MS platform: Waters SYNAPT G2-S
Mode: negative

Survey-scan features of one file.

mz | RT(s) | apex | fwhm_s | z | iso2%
144.924 | 805 | 4.6e2 | 11 | - | -
621.333 | 806 | 4.5e3 | 8 | 1 | -
524.299 | 806 | 3.3e3 | 6 | 1 | -
595.317 | 806 | 2.3e3 | 5 | 1 | -
712.490 | 806 | 2.3e3 | 9 | 1 | -
784.490 | 806 | 2.1e3 | 6 | 1 | -
894.456 | 806 | 2.0e3 | 4 | 1 | -
697.355 | 806 | 1.8e3 | 6 | 1 | -
623.345 | 806 | 1.5e3 | 6 | 1 | -
790.535 | 806 | 1.3e3 | 9 | 1 | 24
480.308 | 806 | 1.3e3 | 7 | - | -
238.835 | 806 | 1.2e3 | 4 | - | -
654.304 | 806 | 1.2e3 | 4 | - | -
222.841 | 806 | 1.1e3 | 4 | - | -
498.261 | 806 | 1.0e3 | 8 | - | -
564.219 | 806 | 1.0e3 | 4 | - | -
666.396 | 806 | 9.0e2 | 3 | - | -
580.232 | 806 | 8.3e2 | 5 | - | -
478.291 | 806 | 7.8e2 | 9 | - | -
627.349 | 806 | 7.7e2 | 4 | - | -
1048.471 | 806 | 7.4e2 | 6 | - | -
944.469 | 806 | 7.3e2 | 7 | - | -
327.233 | 806 | 6.9e2 | 8 | - | -
876.405 | 806 | 6.9e2 | 7 | - | -
452.278 | 806 | 6.9e2 | 8 | - | -
968.461 | 806 | 6.8e2 | 6 | - | -
662.329 | 806 | 5.6e2 | 9 | - | -
922.538 | 806 | 5.4e2 | 15 | - | -
778.498 | 806 | 5.4e2 | 9 | 1 | -
686.329 | 806 | 5.1e2 | 12 | - | -
894.549 | 806 | 5.0e2 | 9 | - | -
874.542 | 806 | 4.9e2 | 7 | - | -
861.437 | 806 | 4.7e2 | 8 | - | -
898.545 | 806 | 4.7e2 | 5 | - | -
806.527 | 806 | 4.7e2 | 9 | - | -
870.546 | 806 | 4.3e2 | 11 | - | -
526.292 | 807 | 3.7e3 | 7 | 1 | -
822.526 | 807 | 3.1e3 | 4 | 1 | 15
760.490 | 807 | 1.7e3 | 8 | 1 | -
568.359 | 807 | 1.6e3 | 6 | - | -
1064.477 | 807 | 1.5e3 | 5 | 1 | 52
644.231 | 807 | 1.4e3 | 5 | - | -
664.194 | 807 | 1.2e3 | 5 | - | -
922.556 | 807 | 1.1e3 | 5 | 1 | -
902.423 | 807 | 9.6e2 | 6 | 1 | -
528.306 | 807 | 9.2e2 | 7 | - | -
303.232 | 807 | 8.5e2 | 9 | - | -
834.507 | 807 | 8.2e2 | 9 | 1 | -
684.259 | 807 | 6.8e2 | 6 | - | -
872.543 | 807 | 6.8e2 | 6 | - | -
926.420 | 807 | 5.9e2 | 7 | - | -
613.333 | 807 | 5.8e2 | 8 | - | -
254.851 | 807 | 5.6e2 | 4 | - | -
896.544 | 807 | 4.8e2 | 10 | - | -
609.423 | 807 | 4.2e2 | 4 | - | -
544.305 | 808 | 3.8e3 | 7 | 1 | -
830.492 | 808 | 1.9e3 | 5 | 1 | -
566.288 | 808 | 1.7e3 | 5 | 1 | -
582.376 | 808 | 1.4e3 | 9 | - | -
476.278 | 808 | 1.2e3 | 8 | 1 | -
667.306 | 808 | 9.3e2 | 8 | 1 | -
902.513 | 808 | 8.9e2 | 4 | - | -
640.192 | 808 | 8.8e2 | 6 | - | -
522.355 | 808 | 8.7e2 | 7 | - | -
387.217 | 808 | 7.2e2 | 7 | - | -
660.257 | 808 | 5.5e2 | 5 | - | -
750.491 | 808 | 5.4e2 | 6 | - | -
806.490 | 808 | 5.3e2 | 3 | - | -
552.311 | 808 | 5.3e2 | 3 | - | -
346.816 | 808 | 4.4e2 | 7 | - | -
568.264 | 809 | 1.3e3 | 8 | - | -
592.264 | 809 | 1.2e3 | 6 | - | -
468.702 | 809 | 1.1e3 | 9 | 2 | -
804.477 | 809 | 9.4e2 | 5 | 1 | -
300.810 | 809 | 8.9e2 | 10 | - | -
368.797 | 809 | 8.7e2 | 8 | - | -
588.329 | 809 | 6.7e2 | 6 | 1 | -
857.509 | 809 | 5.7e2 | 4 | - | -
594.281 | 809 | 5.3e2 | 7 | - | -
504.770 | 809 | 4.5e2 | 12 | - | -
898.482 | 809 | 4.2e2 | 8 | - | -
584.231 | 811 | 1.9e3 | 11 | 1 | 23
281.621 | 811 | 1.6e3 | 9 | 2 | -
279.614 | 811 | 1.5e3 | 7 | 2 | -
612.330 | 811 | 1.1e3 | 9 | - | -
546.280 | 811 | 7.1e2 | 7 | - | -
564.329 | 811 | 5.9e2 | 11 | - | -
627.829 | 811 | 5.4e2 | 5 | 2 | -
513.275 | 812 | 3.5e3 | 8 | 2 | -
296.616 | 812 | 3.3e3 | 14 | 2 | -
520.280 | 812 | 2.7e3 | 8 | 2 | -
519.275 | 812 | 1.3e3 | 9 | 2 | -
512.267 | 812 | 1.2e3 | 9 | 2 | -
268.868 | 812 | 6.8e2 | 12 | - | -
527.273 | 812 | 5.9e2 | 9 | 2 | -
505.260 | 812 | 5.6e2 | 6 | 2 | -
636.254 | 812 | 5.5e2 | 9 | - | -
288.619 | 813 | 2.5e3 | 8 | 2 | -
297.617 | 813 | 7.7e2 | 12 | - | -
200.881 | 813 | 6.0e2 | 10 | - | -
336.855 | 813 | 4.0e2 | 11 | - | -
342.872 | 815 | 4.0e3 | 11 | - | -
206.898 | 815 | 3.6e3 | 14 | 1 | -
478.846 | 815 | 2.4e3 | 12 | 1 | -
410.859 | 815 | 2.3e3 | 14 | - | -
546.833 | 815 | 1.9e3 | 13 | - | -
614.821 | 815 | 1.6e3 | 13 | 1 | -
682.807 | 815 | 1.5e3 | 15 | - | -
750.795 | 815 | 1.5e3 | 14 | - | -
306.919 | 815 | 1.3e3 | 15 | - | -
818.780 | 815 | 1.3e3 | 13 | - | -
238.931 | 815 | 1.2e3 | 15 | - | -
374.906 | 815 | 9.3e2 | 15 | - | -
190.929 | 815 | 8.6e2 | 16 | - | -
207.897 | 815 | 6.5e2 | 10 | - | -
138.911 | 815 | 4.5e2 | 6 | - | -
646.855 | 815 | 4.3e2 | 15 | - | -
512.879 | 815 | 4.1e2 | 9 | - | -
170.944 | 816 | 5.0e2 | 16 | - | -
466.854 | 816 | 4.2e2 | 8 | - | -
102.957 | 817 | 6.4e2 | 19 | - | -
404.842 | 817 | 5.8e2 | 27 | - | -
343.873 | 818 | 6.1e2 | 15 | - | -
308.916 | 818 | 6.0e2 | 13 | - | -
456.900 | 818 | 4.9e2 | 15 | - | -
578.867 | 819 | 1.1e3 | 14 | - | -
932.804 | 819 | 8.1e2 | 9 | - | -
616.220 | 819 | 6.3e2 | 14 | - | -
592.873 | 819 | 6.2e2 | 14 | - | -
462.878 | 819 | 4.9e2 | 14 | - | -
411.860 | 819 | 4.8e2 | 11 | - | -
258.916 | 820 | 5.6e2 | 17 | - | -
157.012 | 820 | 5.3e2 | 14 | - | -
1022.751 | 821 | 9.8e2 | 5 | - | -
796.834 | 821 | 7.5e2 | 8 | - | -
524.886 | 821 | 7.0e2 | 10 | - | -
938.783 | 821 | 5.3e2 | 10 | - | -
1009.776 | 821 | 4.9e2 | 7 | - | -
630.882 | 821 | 4.6e2 | 8 | - | -
562.805 | 821 | 4.4e2 | 18 | - | -
948.767 | 821 | 4.0e2 | 10 | - | -
928.829 | 823 | 3.8e3 | 5 | 1 | 14
996.817 | 823 | 2.9e3 | 5 | 1 | -
1064.802 | 823 | 2.4e3 | 6 | - | -
1012.791 | 823 | 2.1e3 | 6 | - | -
582.878 | 823 | 1.8e3 | 15 | 1 | -
970.812 | 823 | 1.7e3 | 6 | - | -
886.770 | 823 | 1.6e3 | 7 | 1 | -
1080.775 | 823 | 1.6e3 | 5 | - | -
894.835 | 823 | 1.4e3 | 5 | - | -
954.757 | 823 | 1.4e3 | 8 | - | -
1132.788 | 823 | 1.3e3 | 3 | - | -
962.823 | 823 | 1.3e3 | 5 | - | -
902.819 | 823 | 1.2e3 | 6 | - | -
826.848 | 823 | 1.1e3 | 3 | - | -
1148.763 | 823 | 1.0e3 | 5 | - | -
938.792 | 823 | 1.0e3 | 7 | - | -
718.851 | 823 | 9.4e2 | 9 | - | -
426.922 | 823 | 8.3e2 | 10 | - | -
933.807 | 823 | 8.1e2 | 4 | - | -
1090.736 | 823 | 8.0e2 | 7 | - | -
941.792 | 823 | 7.5e2 | 5 | - | -
728.844 | 823 | 7.2e2 | 9 | - | -
660.859 | 823 | 7.0e2 | 8 | - | -
870.803 | 823 | 6.7e2 | 10 | - | -
1072.787 | 823 | 6.7e2 | 6 | - | -
834.755 | 823 | 6.2e2 | 10 | - | -
864.819 | 823 | 6.2e2 | 10 | - | -
1006.785 | 823 | 6.1e2 | 6 | - | -
562.897 | 823 | 6.1e2 | 10 | - | -
865.821 | 823 | 6.0e2 | 3 | - | -
904.811 | 823 | 6.0e2 | 6 | - | -
907.802 | 823 | 5.4e2 | 7 | - | -
1016.765 | 823 | 5.3e2 | 6 | - | -
873.806 | 823 | 4.6e2 | 10 | - | -
949.779 | 823 | 4.5e2 | 7 | - | -
698.870 | 823 | 4.3e2 | 7 | - | -
990.800 | 823 | 4.2e2 | 8 | - | -
604.870 | 824 | 4.3e3 | 7 | - | -
536.882 | 824 | 3.9e3 | 7 | - | -
740.844 | 824 | 3.6e3 | 5 | 1 | -
672.857 | 824 | 3.5e3 | 6 | 1 | -
808.830 | 824 | 3.3e3 | 6 | 1 | 14
876.817 | 824 | 2.8e3 | 6 | - | -
944.804 | 824 | 2.6e3 | 6 | - | -
650.865 | 824 | 1.2e3 | 10 | - | -
620.842 | 824 | 1.1e3 | 5 | - | -
326.902 | 824 | 1.0e3 | 16 | - | -
910.806 | 824 | 8.7e2 | 6 | - | -
946.798 | 824 | 8.6e2 | 4 | - | -
756.820 | 824 | 7.9e2 | 7 | - | -
766.766 | 824 | 7.2e2 | 12 | - | -
688.830 | 824 | 7.0e2 | 8 | - | -
970.728 | 824 | 6.7e2 | 11 | - | -
842.822 | 824 | 6.6e2 | 5 | - | -
1022.736 | 824 | 6.6e2 | 6 | - | -
986.780 | 824 | 6.5e2 | 7 | - | -
892.791 | 824 | 6.2e2 | 6 | - | -
918.799 | 824 | 6.0e2 | 8 | - | -
786.837 | 824 | 5.9e2 | 10 | - | -
